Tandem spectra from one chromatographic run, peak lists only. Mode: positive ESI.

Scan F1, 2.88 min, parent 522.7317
- ++++, >60%: 143.096 286.128 166.066 201.106 120.057 171.093
- +++, 25-60%: 243.094 159.056 86.069 187.053 200.123
- ++, 5-25%: 229.104 136.053 198.107 129.079 237.110 169.113 287.131 357.169 299.126 255.096 329.173

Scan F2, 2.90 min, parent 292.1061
- ++++, >60%: 138.033
- ++, 5-25%: 110.035 181.031 139.036
- +, <5%: 275.079

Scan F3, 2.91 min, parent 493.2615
- ++++, >60%: 120.056 219.133
- +++, 25-60%: 86.069 159.071 258.146 201.105
- ++, 5-25%: 247.115 181.032 241.119 70.036 129.079 110.045 185.145 136.054 187.069 72.052 215.123 166.066 179.052 213.117 185.079 173.108

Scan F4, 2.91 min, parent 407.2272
- ++++, >60%: 159.063 120.057
- +++, 25-60%: 236.134
- ++, 5-25%: 388.225 84.054 166.067 86.069 201.150 200.020 405.195 146.005 266.055 231.097 188.053 160.067 215.123 248.043 129.079 173.108 197.111 261.089 301.139

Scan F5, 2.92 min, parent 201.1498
- ++++, >60%: 86.069 154.113
- +++, 25-60%: 127.100 91.028
- ++, 5-25%: 84.053 131.027 155.120 125.084 120.057 170.077 201.150 146.038 188.125 103.029 198.074 153.104 126.094 152.097 134.074 87.073
- +, <5%: 98.070 139.101

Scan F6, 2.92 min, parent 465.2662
- ++++, >60%: 143.096 86.069
- +++, 25-60%: 171.093 182.063
- ++, 5-25%: 295.152 136.054 336.156 120.057 144.099 165.035 181.031 110.047 418.102 70.036 292.130
- +, <5%: 84.054 129.079 318.146 462.264 303.036 249.144 183.067

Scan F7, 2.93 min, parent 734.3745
- ++++, >60%: 405.170 217.102 334.130 205.080
- +++, 25-60%: 518.257 177.084 490.260 406.173
- ++, 5-25%: 120.057 335.135 519.260 473.236 201.069 402.195 218.104 314.089 206.083 330.192 348.147 491.268 273.148 377.175

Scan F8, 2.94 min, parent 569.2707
- ++++, >60%: 120.057
- +++, 25-60%: 191.100 187.089 166.066 229.139 101.046 181.031 333.147 86.070 136.052 159.093 302.123
- ++, 5-25%: 110.046 138.033 129.079 334.132 219.096 276.122 388.095 167.052 168.057 185.078

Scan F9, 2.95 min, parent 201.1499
- ++++, >60%: 86.069 154.113
- +++, 25-60%: 91.028 127.100 84.053
- ++, 5-25%: 131.026 155.120 125.084 120.057 103.029 201.150 170.077 188.125 153.105 146.039 152.098 198.075 126.091 134.074 162.071
- +, <5%: 111.067 198.110

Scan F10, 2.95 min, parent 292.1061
- ++++, >60%: 110.035 138.033
- ++, 5-25%: 81.006 181.031 203.052 176.015 136.040 120.057
- +, <5%: 111.034 129.081 274.091 202.070 230.066 86.068 258.060 82.036 139.037 70.036

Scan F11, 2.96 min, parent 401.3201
- ++++, >60%: 272.163 342.245
- ++, 5-25%: 273.166 356.105 343.248 229.139 244.166 314.248 181.102 143.096 153.105 86.069
- +, <5%: 152.098 70.036 357.107 399.147

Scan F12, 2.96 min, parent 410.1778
- ++++, >60%: 159.064
- +++, 25-60%: 120.057 136.053
- ++, 5-25%: 185.080 86.068 200.021 160.067 167.050 146.006 129.080 299.043 383.093 371.128 181.031 325.153 170.054 126.000 229.139 179.053 70.036 266.056 161.057

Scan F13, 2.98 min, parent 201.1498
- ++++, >60%: 86.069 154.113
- +++, 25-60%: 127.100 91.028 84.053
- ++, 5-25%: 131.026 155.120 120.057 125.084 146.037 201.150 188.125 170.076 198.073 126.092 134.075 87.072 103.028 162.072 152.098 198.111
- +, <5%: 139.101

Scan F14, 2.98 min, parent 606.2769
- ++++, >60%: 136.053
- ++, 5-25%: 295.153 312.108 183.058 247.094 102.029 137.057 155.061 265.105 132.079 284.113
- +, <5%: 447.181 475.178 293.101 130.027 296.156

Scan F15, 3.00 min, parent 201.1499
- ++++, >60%: 86.069 154.113
- +++, 25-60%: 127.099 91.028 84.054
- ++, 5-25%: 131.026 155.120 120.057 170.077 125.084 103.028 153.104 146.039 201.151 162.071 188.125 152.098 198.074 126.091 87.072 134.073 111.066

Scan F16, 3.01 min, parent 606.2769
- ++++, >60%: 136.054 274.106
- +++, 25-60%: 302.102 159.068
- ++, 5-25%: 185.078 86.069 181.031 155.061 287.131 295.154 102.029 120.056 129.080 229.140 183.057 187.067 130.029 247.094 312.109 143.022 110.046 306.136

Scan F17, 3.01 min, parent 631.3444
- ++++, >60%: 631.345
- +++, 25-60%: 211.127
- ++, 5-25%: 183.130 308.186 534.291 120.057 455.259 195.095 86.069 159.064 306.134 358.205 324.146 181.031 126.031 233.149 287.130 427.264 167.097 530.294 185.078
- +, <5%: 212.131

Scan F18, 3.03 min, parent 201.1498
- ++++, >60%: 86.069 154.113
- +++, 25-60%: 127.100 91.028
- ++, 5-25%: 84.053 131.027 155.120 125.084 188.126 120.056 139.102 146.037 134.074 103.028 170.076 152.098 162.072 198.075 201.149 199.043 139.016
- +, <5%: 153.106

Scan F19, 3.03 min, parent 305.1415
- ++++, >60%: 159.063
- ++, 5-25%: 127.089 109.077 162.002 75.993 160.067 115.991 88.979 143.990 287.131
- +, <5%: 161.061 179.030 152.048 184.096 99.055 126.104

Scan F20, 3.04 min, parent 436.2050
- ++++, >60%: 162.002
- +++, 25-60%: 187.097
- ++, 5-25%: 143.989 115.992 290.130 120.057 159.070 361.171 167.051 179.051 70.036 86.070 181.032 272.163 170.040 130.027 308.049 335.223 129.079 153.044 185.081 187.071

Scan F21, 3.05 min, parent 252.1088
- ++++, >60%: 252.109 234.097
- +++, 25-60%: 136.017 135.009 153.021
- ++, 5-25%: 190.068 162.071 107.011 180.047 235.101 154.028 208.080 206.101 79.013
- +, <5%: 137.021 146.038 108.019 179.039 178.104 162.035 106.003 134.037

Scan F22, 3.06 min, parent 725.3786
- ++++, >60%: 217.121 245.117 203.085 213.144 136.053 523.220
- +++, 25-60%: 376.215 392.175 279.085 185.146
- ++, 5-25%: 86.069 350.162 524.222 283.131 201.106 636.309 408.188 523.289 203.122 172.095 218.123 377.218

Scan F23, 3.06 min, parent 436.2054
- ++++, >60%: 162.002
- +++, 25-60%: 187.097 143.990 115.992
- ++, 5-25%: 114.078 290.131 120.057 159.070 130.028 201.105 170.040 86.070 361.171 132.058 188.100 163.006 272.117 187.069 69.041 129.078 163.998 142.011

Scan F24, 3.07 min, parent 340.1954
- ++++, >60%: 185.080
- +++, 25-60%: 127.010
- ++, 5-25%: 120.057 126.001 237.126 307.103 136.051 181.030 182.030 110.047 86.070 186.081 263.078 236.133 291.070 276.042 103.029 296.204 293.145 84.054 207.106 116.044

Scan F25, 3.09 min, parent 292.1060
- ++++, >60%: 110.035 175.019
- +++, 25-60%: 138.033 147.023
- ++, 5-25%: 273.063 191.017 247.082 245.066 81.006 217.070 163.019 219.013 187.056 181.032 192.084 203.053 120.057 232.155 238.080 274.067 159.061 258.098

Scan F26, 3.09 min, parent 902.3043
- ++++, >60%: 902.305
- ++, 5-25%: 663.221 439.146 434.188 664.221 679.214 287.131 179.051
- +, <5%: 900.477 486.289 678.228 305.143 858.316 665.224 181.031 198.105 440.136 435.195 595.190 359.154 680.214 668.358

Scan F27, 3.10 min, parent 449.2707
- ++++, >60%: 157.113 263.126 229.139
- +++, 25-60%: 120.057 181.030 86.069 159.067 185.111 70.036 179.052
- ++, 5-25%: 265.141 166.067 264.127 170.041 191.101 72.052 129.078 143.097 167.053 216.089 230.143 158.114

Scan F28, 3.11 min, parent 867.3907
- ++++, >60%: 434.190 287.130
- +++, 25-60%: 305.142 359.155 179.030
- ++, 5-25%: 435.192 159.064 202.109 288.129 306.145 436.191 162.002 360.158 127.088
- +, <5%: 308.080 289.128

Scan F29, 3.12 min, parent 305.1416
- ++++, >60%: 159.064
- ++, 5-25%: 115.992 162.002 120.057 75.993 214.033 127.089 109.077 160.069 88.979 287.092 244.069 107.059 259.095 287.130 226.061 231.064 243.062 143.989 84.053
- +, <5%: 86.068 199.066

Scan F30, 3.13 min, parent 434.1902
- ++++, >60%: 159.063
- ++, 5-25%: 162.002 179.030 287.130 127.089 202.109 160.067 75.993 233.044 359.154 109.076
- +, <5%: 161.060 99.054 143.990 115.992 130.027 129.043 84.017 142.011 184.097 288.131

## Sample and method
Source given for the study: Several mushrooms species
Acquired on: impact HD
Study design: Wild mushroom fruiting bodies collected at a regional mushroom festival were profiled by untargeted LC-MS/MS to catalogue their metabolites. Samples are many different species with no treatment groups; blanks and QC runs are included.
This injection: material: mushroom fruiting body tissue; setting: wild collected, mushroom festival, rural; extract: methanol
Data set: Mount Pisgah Mushrooms 2019 Samples
